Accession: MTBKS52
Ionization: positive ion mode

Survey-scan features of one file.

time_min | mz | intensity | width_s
11.69 | 597.260 | 1.3e2 | 5
11.70 | 597.269 | 1.2e2 | 5
11.72 | 279.222 | 5.4e2 | 9
11.79 | 522.251 | 5.7e2 | 8
11.84 | 454.269 | 1.9e2 | 8
11.87 | 496.310 | 4.9e2 | 8
11.89 | 335.247 | 2.5e2 | 10
11.89 | 471.227 | 1.2e2 | 9
11.89 | 529.222 | 9.0e1 | 10
11.91 | 335.243 | 2.5e2 | 6
11.91 | 489.232 | 2.4e2 | 10
11.91 | 507.240 | 1.3e2 | 8
12.05 | 335.253 | 9.9e1 | 6
12.13 | 436.263 | 8.8e1 | 6
12.13 | 454.265 | 1.2e3 | 8
12.16 | 579.256 | 3.3e2 | 10
12.17 | 597.270 | 1.4e2 | 9
12.18 | 597.261 | 1.2e2 | 10
12.19 | 496.303 | 2.8e3 | 7
12.19 | 518.293 | 1.3e2 | 6
12.19 | 498.320 | 2.1e2 | 7
12.24 | 522.323 | 5.7e2 | 7
12.48 | 480.282 | 2.5e2 | 7
12.52 | 522.320 | 1.6e3 | 7
12.53 | 524.323 | 1.2e2 | 5
12.54 | 523.326 | 5.2e2 | 7
12.90 | 337.260 | 3.4e2 | 11
12.93 | 509.259 | 9.4e1 | 13
12.98 | 747.377 | 1.1e2 | 5
13.00 | 531.372 | 4.5e2 | 12
13.00 | 895.435 | 4.4e2 | 11
13.00 | 711.418 | 3.3e2 | 11
13.01 | 873.453 | 3.0e2 | 10
13.01 | 549.383 | 2.3e2 | 11
13.01 | 465.194 | 2.0e2 | 12
13.01 | 532.373 | 1.7e2 | 10
13.01 | 693.411 | 9.5e1 | 11
13.01 | 890.477 | 2.0e2 | 12
13.02 | 466.194 | 1.1e2 | 13
13.08 | 545.349 | 1.2e2 | 7
13.10 | 550.388 | 9.1e1 | 9
13.23 | 337.261 | 2.5e2 | 12
13.23 | 417.219 | 1.1e2 | 12
13.34 | 337.261 | 1.8e2 | 23
13.36 | 353.255 | 2.4e2 | 5
13.39 | 473.246 | 9.0e1 | 4
13.49 | 491.246 | 1.8e2 | 11
13.50 | 473.240 | 1.6e2 | 10
13.50 | 509.259 | 1.2e2 | 14
13.52 | 465.237 | 3.0e2 | 11
13.53 | 965.460 | 1.1e2 | 9
13.53 | 483.240 | 1.1e2 | 5
13.54 | 311.244 | 7.3e2 | 14
13.54 | 465.234 | 3.1e2 | 9
13.54 | 447.228 | 2.5e2 | 12
13.55 | 539.159 | 1.5e2 | 15
13.56 | 505.224 | 2.2e2 | 14
13.69 | 417.221 | 1.6e2 | 17
13.74 | 336.313 | 1.5e2 | 7
13.79 | 524.340 | 3.7e2 | 5
13.99 | 600.377 | 1.8e2 | 5
13.99 | 617.381 | 1.2e2 | 5
13.99 | 599.370 | 1.5e2 | 6
14.00 | 633.375 | 1.1e2 | 5
14.01 | 139.991 | 8.9e1 | 45
14.06 | 263.231 | 1.2e2 | 5
14.07 | 337.259 | 1.2e2 | 7
14.12 | 352.307 | 1.9e2 | 5
14.12 | 374.287 | 1.0e2 | 4
14.14 | 279.217 | 9.3e2 | 2
14.14 | 335.138 | 3.3e2 | 5
14.14 | 280.226 | 2.7e2 | 3
14.14 | 261.216 | 8.6e1 | 4
14.21 | 756.471 | 4.9e2 | 5
14.21 | 742.452 | 4.5e2 | 6
14.21 | 497.284 | 3.4e2 | 5
14.21 | 740.868 | 1.8e2 | 5
14.21 | 625.785 | 1.5e2 | 7
14.21 | 707.351 | 1.2e2 | 5
14.21 | 733.396 | 3.2e3 | 7
14.21 | 531.368 | 2.0e3 | 7
14.21 | 711.417 | 1.5e3 | 7
14.21 | 549.380 | 1.0e3 | 7
14.21 | 728.443 | 5.5e2 | 7
14.21 | 335.245 | 3.4e2 | 7
14.21 | 739.374 | 3.3e2 | 7
14.21 | 384.175 | 2.8e2 | 8
14.21 | 693.406 | 2.3e2 | 7
14.21 | 1193.634 | 1.8e2 | 7
14.21 | 385.173 | 1.6e2 | 2
14.21 | 1443.783 | 1.5e2 | 5
14.21 | 1249.549 | 1.3e2 | 8
14.21 | 813.332 | 1.2e2 | 7
14.21 | 811.475 | 1.0e2 | 3
14.21 | 1095.081 | 1.0e2 | 5
14.22 | 271.082 | 1.6e2 | 7
14.22 | 627.296 | 1.0e2 | 9
14.27 | 625.285 | 2.2e2 | 8
14.27 | 271.183 | 1.8e2 | 8
14.27 | 385.175 | 1.3e2 | 3
14.27 | 433.222 | 1.1e2 | 6
14.28 | 337.261 | 1.7e2 | 7
14.28 | 355.270 | 1.6e2 | 5
14.29 | 263.228 | 2.5e2 | 3
14.29 | 383.238 | 1.0e2 | 4
14.30 | 600.374 | 2.6e3 | 4
14.30 | 599.371 | 5.4e2 | 5
14.30 | 617.377 | 4.7e2 | 5
14.30 | 583.375 | 4.5e2 | 3
14.30 | 584.376 | 1.9e2 | 4
14.30 | 581.360 | 1.7e2 | 4
14.30 | 565.371 | 1.5e2 | 3
14.30 | 672.382 | 1.5e2 | 5
14.30 | 573.357 | 9.1e1 | 4
14.31 | 616.371 | 2.2e2 | 4
14.31 | 615.365 | 1.9e2 | 6
14.32 | 633.372 | 3.9e2 | 5
14.33 | 312.251 | 1.1e2 | 17
14.35 | 466.239 | 4.2e2 | 19
14.35 | 947.445 | 9.0e1 | 4
14.36 | 506.228 | 1.7e2 | 19
14.37 | 965.459 | 4.3e2 | 12
14.37 | 987.439 | 1.9e2 | 12
14.37 | 483.246 | 1.7e2 | 17
14.37 | 1023.380 | 1.1e2 | 14
14.37 | 502.193 | 9.9e1 | 12
14.38 | 1022.385 | 9.7e1 | 10
14.38 | 447.223 | 1.5e3 | 22
14.38 | 311.246 | 4.8e2 | 21
14.38 | 541.155 | 1.6e2 | 14
14.38 | 988.456 | 9.8e1 | 8
14.39 | 465.232 | 1.5e3 | 21
14.39 | 505.223 | 6.2e2 | 20
14.39 | 966.463 | 2.0e2 | 13
14.40 | 539.159 | 3.3e2 | 20
14.40 | 271.087 | 1.1e2 | 19
14.40 | 290.600 | 9.1e1 | 14
14.42 | 270.087 | 2.4e2 | 20
14.42 | 1021.377 | 1.8e2 | 11
14.43 | 540.159 | 1.4e2 | 17
14.48 | 467.241 | 1.1e2 | 14
14.51 | 541.161 | 1.4e2 | 4
14.54 | 763.405 | 2.5e2 | 9
14.57 | 541.170 | 1.5e2 | 29
14.60 | 507.237 | 1.6e2 | 12
14.61 | 256.258 | 3.7e2 | 5
14.65 | 659.246 | 2.2e2 | 4
14.65 | 639.279 | 1.0e2 | 2
14.66 | 637.262 | 9.8e2 | 3
14.66 | 654.289 | 1.6e2 | 4
14.66 | 682.322 | 1.1e2 | 3
14.67 | 726.421 | 1.3e2 | 5
14.68 | 731.381 | 4.9e2 | 5
14.68 | 726.432 | 1.1e2 | 7
14.69 | 529.356 | 2.3e2 | 5
14.73 | 313.261 | 4.6e2 | 30
14.73 | 467.250 | 1.2e2 | 27
14.79 | 485.262 | 8.7e1 | 14
14.82 | 873.445 | 1.5e2 | 4
14.87 | 282.269 | 3.4e2 | 4
14.97 | 354.319 | 1.4e2 | 4
14.98 | 507.239 | 2.6e2 | 25
14.98 | 376.301 | 1.9e2 | 7
14.98 | 335.151 | 1.1e2 | 5
14.98 | 830.438 | 9.5e1 | 3
14.99 | 337.152 | 4.9e2 | 4
14.99 | 829.446 | 1.6e2 | 4
14.99 | 263.229 | 1.2e2 | 4
15.01 | 735.412 | 4.8e2 | 4
15.01 | 143.964 | 9.2e1 | 16
15.02 | 354.322 | 1.1e2 | 3
15.05 | 609.230 | 3.1e2 | 4
15.07 | 736.411 | 1.9e2 | 5
15.10 | 112.019 | 4.3e2 | 53
15.10 | 308.282 | 1.6e2 | 4
15.10 | 975.486 | 1.1e2 | 9
15.11 | 139.991 | 2.2e2 | 51
15.13 | 111.525 | 1.5e2 | 49
15.14 | 184.985 | 1.4e2 | 52
15.16 | 111.020 | 8.2e2 | 61
15.16 | 141.961 | 9.3e1 | 5
15.17 | 143.963 | 1.3e2 | 40
15.20 | 113.020 | 9.1e1 | 42
15.22 | 591.221 | 5.7e2 | 4
15.22 | 100.513 | 2.3e2 | 47
15.23 | 829.441 | 2.0e2 | 7
15.25 | 589.207 | 3.2e2 | 5
15.25 | 112.521 | 9.7e1 | 47
15.29 | 799.467 | 1.0e2 | 4
15.29 | 393.189 | 8.8e1 | 3
15.30 | 799.474 | 1.2e2 | 12
15.31 | 593.233 | 2.4e3 | 4
15.31 | 615.213 | 9.3e1 | 3
15.41 | 334.297 | 1.4e2 | 4
15.43 | 140.997 | 9.5e1 | 57
15.48 | 729.370 | 1.7e2 | 3
15.51 | 441.296 | 1.2e2 | 4
15.57 | 593.238 | 2.6e2 | 4
15.58 | 141.964 | 8.8e1 | 8
15.59 | 600.377 | 3.1e2 | 4
15.59 | 599.372 | 1.8e2 | 5
15.60 | 617.380 | 2.2e2 | 4
15.64 | 143.966 | 8.9e1 | 7
15.65 | 932.557 | 9.4e1 | 14
15.68 | 571.360 | 4.6e2 | 4
15.68 | 531.374 | 1.3e2 | 3
15.69 | 937.511 | 3.7e2 | 13
15.71 | 365.254 | 9.7e1 | 5
15.74 | 184.986 | 8.5e1 | 20
15.77 | 975.491 | 1.8e2 | 5
15.78 | 395.201 | 3.4e2 | 4
15.78 | 813.452 | 1.2e2 | 3
15.78 | 976.485 | 1.0e2 | 5
15.80 | 566.528 | 9.1e1 | 10
15.81 | 592.538 | 8.6e1 | 25
15.86 | 550.499 | 8.4e1 | 38
15.86 | 711.416 | 2.2e2 | 4
15.86 | 552.515 | 8.5e1 | 32
15.89 | 737.427 | 1.1e2 | 7
15.90 | 566.529 | 8.7e1 | 28
15.93 | 813.451 | 3.9e2 | 8
15.94 | 580.543 | 9.6e1 | 29
15.96 | 284.281 | 9.3e2 | 3
15.97 | 285.289 | 2.7e2 | 4
15.98 | 620.565 | 8.8e1 | 15
15.99 | 600.377 | 3.2e2 | 3
15.99 | 599.370 | 2.6e2 | 4
15.99 | 617.375 | 1.7e2 | 4
16.00 | 578.526 | 9.3e1 | 37
16.01 | 665.340 | 2.7e2 | 3
16.01 | 250.174 | 9.8e1 | 4
16.02 | 367.268 | 4.0e2 | 3
16.02 | 293.273 | 2.4e2 | 5
16.02 | 349.259 | 1.2e2 | 4
16.02 | 620.571 | 1.1e2 | 6
16.03 | 311.295 | 1.3e3 | 4
16.03 | 619.569 | 1.4e2 | 3
16.03 | 310.812 | 9.9e1 | 3
16.05 | 222.143 | 1.1e2 | 3
16.05 | 901.489 | 9.0e1 | 5
16.07 | 811.438 | 1.3e2 | 4
16.12 | 592.543 | 8.5e1 | 15
16.16 | 600.382 | 1.1e2 | 7
16.18 | 336.304 | 1.4e3 | 3
16.18 | 337.314 | 4.8e2 | 3
16.18 | 319.286 | 4.1e2 | 3
16.18 | 290.200 | 1.2e2 | 4
16.18 | 599.372 | 1.0e2 | 8
16.18 | 600.375 | 1.0e2 | 6
16.24 | 592.540 | 8.9e1 | 11
16.30 | 336.311 | 1.7e2 | 3
16.33 | 578.517 | 8.6e1 | 4
16.43 | 610.142 | 1.8e2 | 12
16.45 | 612.142 | 8.5e1 | 10
16.46 | 611.144 | 1.1e2 | 8
16.49 | 813.454 | 1.9e2 | 5
16.53 | 324.313 | 2.4e2 | 4
16.59 | 101.076 | 1.6e2 | 71
16.65 | 413.241 | 1.5e3 | 3
16.65 | 391.263 | 6.1e2 | 3
16.65 | 803.483 | 4.2e2 | 3
16.66 | 804.481 | 2.2e2 | 3
16.66 | 149.025 | 1.8e2 | 4
16.68 | 393.278 | 3.8e2 | 3
16.79 | 536.131 | 8.9e2 | 5
16.79 | 541.089 | 3.7e2 | 6
16.96 | 957.480 | 3.0e2 | 4
16.99 | 338.286 | 2.7e3 | 3
16.99 | 339.777 | 2.3e2 | 3
16.99 | 339.499 | 1.9e2 | 4
16.99 | 697.607 | 1.7e2 | 4
16.99 | 374.287 | 9.1e1 | 3
17.00 | 675.626 | 4.6e3 | 3
17.00 | 338.858 | 1.8e3 | 4
17.00 | 340.362 | 1.2e3 | 3
17.00 | 340.013 | 9.7e2 | 3
17.00 | 340.765 | 6.9e2 | 3
17.00 | 339.868 | 6.4e2 | 2
17.00 | 406.305 | 5.6e2 | 3
17.00 | 339.637 | 5.2e2 | 4
17.00 | 341.284 | 3.7e2 | 3
17.00 | 340.910 | 3.3e2 | 3
17.00 | 340.153 | 3.1e2 | 3
17.00 | 341.144 | 2.8e2 | 2
17.00 | 340.255 | 2.5e2 | 2
17.00 | 360.308 | 1.9e2 | 4
17.00 | 266.166 | 1.8e2 | 4
17.00 | 340.648 | 1.1e2 | 4
17.00 | 698.620 | 1.1e2 | 5
17.01 | 250.170 | 3.8e2 | 5
17.01 | 322.307 | 2.3e2 | 4
17.01 | 228.192 | 2.1e2 | 5
17.01 | 360.312 | 1.8e2 | 4
17.01 | 613.446 | 1.5e2 | 7
17.01 | 312.313 | 4.8e2 | 3
17.01 | 954.540 | 4.3e2 | 8
17.02 | 959.492 | 2.5e3 | 7
17.04 | 893.421 | 1.9e2 | 7
17.04 | 1027.473 | 1.5e2 | 6
17.04 | 853.390 | 1.5e2 | 9
17.05 | 933.443 | 2.7e2 | 9
17.05 | 594.557 | 9.0e1 | 8
17.06 | 592.544 | 9.7e1 | 6
17.06 | 894.418 | 9.9e1 | 8
17.06 | 608.570 | 8.3e1 | 9
17.07 | 594.547 | 9.2e1 | 6
17.09 | 441.273 | 2.7e2 | 14
17.09 | 419.292 | 1.8e2 | 4
17.10 | 419.296 | 1.6e2 | 13
17.12 | 685.388 | 2.4e2 | 6
17.12 | 763.459 | 1.0e2 | 6
17.12 | 592.537 | 9.1e1 | 7
17.12 | 708.466 | 8.4e1 | 6
17.12 | 750.465 | 1.5e2 | 6
17.15 | 632.558 | 8.7e1 | 8
17.16 | 606.559 | 9.7e1 | 13
17.20 | 590.524 | 8.4e1 | 7
17.21 | 566.527 | 9.0e1 | 20
17.21 | 634.580 | 9.0e1 | 35
17.21 | 578.527 | 8.7e1 | 15
17.22 | 608.568 | 9.3e1 | 12
17.23 | 636.596 | 8.7e1 | 24
17.27 | 592.543 | 9.0e1 | 6
17.28 | 620.567 | 1.0e2 | 21
17.28 | 775.477 | 1.1e2 | 6
17.31 | 621.391 | 4.4e2 | 17
17.32 | 606.551 | 9.3e1 | 13
17.34 | 821.474 | 2.0e2 | 5
17.35 | 578.525 | 8.9e1 | 24
17.40 | 606.545 | 9.3e1 | 5
17.43 | 797.453 | 7.1e3 | 3
17.43 | 792.502 | 9.1e2 | 2
17.43 | 793.493 | 4.6e2 | 4
17.43 | 865.438 | 3.9e2 | 3
17.43 | 613.441 | 3.2e2 | 2
17.43 | 1572.908 | 2.0e2 | 2
17.43 | 904.449 | 1.2e2 | 4
17.44 | 771.407 | 8.0e2 | 3
17.44 | 731.383 | 5.4e2 | 3
17.44 | 691.356 | 4.5e2 | 3
17.44 | 753.348 | 2.6e2 | 3
17.44 | 822.476 | 1.8e2 | 5
17.44 | 1021.556 | 1.3e2 | 5
17.44 | 833.404 | 1.3e2 | 3
17.44 | 813.432 | 1.2e2 | 3
17.44 | 821.481 | 3.3e2 | 6
17.49 | 592.545 | 9.5e1 | 10
17.52 | 592.540 | 8.4e1 | 12
17.53 | 622.583 | 1.1e2 | 33
17.53 | 822.486 | 8.7e1 | 3
17.53 | 636.602 | 8.4e1 | 6
17.60 | 467.074 | 8.7e2 | 3
17.61 | 144.984 | 2.8e2 | 6
17.61 | 103.964 | 8.9e1 | 5
17.66 | 265.955 | 1.1e2 | 20
17.68 | 974.739 | 1.1e2 | 6
17.69 | 226.947 | 3.5e2 | 7
17.69 | 158.964 | 1.7e2 | 5
17.69 | 838.775 | 1.3e2 | 10
17.70 | 430.891 | 2.6e2 | 11
17.70 | 566.854 | 1.8e2 | 12
17.70 | 634.832 | 1.6e2 | 9
17.70 | 702.813 | 1.6e2 | 11
17.70 | 770.790 | 1.5e2 | 11
17.76 | 265.958 | 1.1e2 | 5
17.78 | 622.583 | 8.6e1 | 7
17.80 | 146.982 | 1.9e2 | 6
17.81 | 490.783 | 7.0e2 | 2
17.81 | 486.795 | 4.0e2 | 4
17.81 | 144.983 | 3.4e2 | 5
17.81 | 453.761 | 2.6e2 | 2
17.81 | 527.813 | 1.9e2 | 3
17.82 | 149.955 | 2.7e2 | 3
17.82 | 151.954 | 1.6e2 | 2
17.82 | 111.525 | 1.5e2 | 2
17.82 | 302.884 | 1.1e2 | 2
17.83 | 223.983 | 1.5e2 | 4
17.83 | 153.954 | 1.3e2 | 3
17.83 | 115.969 | 1.1e2 | 3
17.83 | 467.252 | 1.1e2 | 3
17.83 | 243.879 | 2.0e2 | 4
17.83 | 165.985 | 8.8e1 | 6
17.84 | 182.967 | 2.4e2 | 4
17.87 | 154.986 | 1.2e2 | 3
17.87 | 282.901 | 1.1e2 | 6
17.88 | 241.877 | 5.1e2 | 5
17.88 | 213.888 | 1.0e2 | 4
17.88 | 258.880 | 1.6e2 | 4
17.94 | 110.023 | 2.0e2 | 17
17.94 | 128.956 | 1.8e2 | 21
17.94 | 158.961 | 4.4e2 | 18
17.94 | 182.982 | 1.9e2 | 14
17.95 | 130.969 | 2.6e2 | 21
17.99 | 154.991 | 1.8e2 | 15
18.02 | 111.980 | 1.1e2 | 7
18.05 | 113.965 | 5.9e2 | 30
18.15 | 246.858 | 1.3e2 | 22
18.15 | 258.880 | 1.2e2 | 23
18.18 | 141.958 | 6.0e2 | 50
